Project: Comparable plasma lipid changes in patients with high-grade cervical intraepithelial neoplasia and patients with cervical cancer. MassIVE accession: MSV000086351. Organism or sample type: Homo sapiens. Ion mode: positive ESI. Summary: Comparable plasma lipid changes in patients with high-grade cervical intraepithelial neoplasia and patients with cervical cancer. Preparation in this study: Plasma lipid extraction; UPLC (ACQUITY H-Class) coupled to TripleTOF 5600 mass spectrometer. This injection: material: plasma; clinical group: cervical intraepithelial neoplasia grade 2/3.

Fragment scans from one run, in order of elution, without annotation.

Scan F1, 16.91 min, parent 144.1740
59.0621 [0.152]
60.0434 [0.098]
60.0533 [0.098]
102.0878 [0.152]
102.1006 [0.098]
102.1263 [0.098]
144.1735 [1.000]

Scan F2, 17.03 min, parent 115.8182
72.0835 [0.062]
74.0983 [1.000]

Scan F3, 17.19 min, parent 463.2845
179.0284 [0.183]
430.0877 [0.272]
446.1067 [0.317]
446.1186 [0.500]
446.1305 [0.549]
463.2818 [0.518]
463.2909 [1.000]

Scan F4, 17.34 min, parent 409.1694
268.9901 [0.123]
351.1596 [0.123]
392.2910 [0.190]
409.1726 [1.000]

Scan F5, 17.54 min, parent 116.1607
72.0812 [0.048]
74.0984 [1.000]

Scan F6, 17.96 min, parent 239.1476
84.0788 [0.065]
88.1138 [0.065]
89.0606 [0.165]
133.0835 [0.132]
133.0901 [0.165]
155.0809 [0.065]
177.1071 [0.065]
177.1222 [0.065]
197.0850 [0.065]
221.0803 [0.032]
221.0950 [0.032]
222.1909 [0.032]
239.1468 [0.632]
239.1512 [1.000]

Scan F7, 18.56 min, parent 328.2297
59.0602 [0.278]
98.9842 [0.278]
176.0069 [0.278]
250.9970 [0.278]
252.0008 [0.417]
279.2303 [0.278]
283.1776 [0.417]
311.2497 [0.861]
328.2335 [1.000]

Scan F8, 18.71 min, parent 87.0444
59.0493 [0.385]
59.0559 [0.192]
59.0613 [0.404]
69.0735 [0.192]
87.0467 [1.000]

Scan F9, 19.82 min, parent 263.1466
88.1150 [0.250]
104.9877 [0.500]
218.8860 [0.500]
245.2216 [1.000]

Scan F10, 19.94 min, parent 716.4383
124.0635 [0.052]
694.7534 [0.052]
699.3827 [0.052]
699.4163 [0.121]
700.7958 [0.052]
714.2311 [0.052]
716.4379 [1.000]
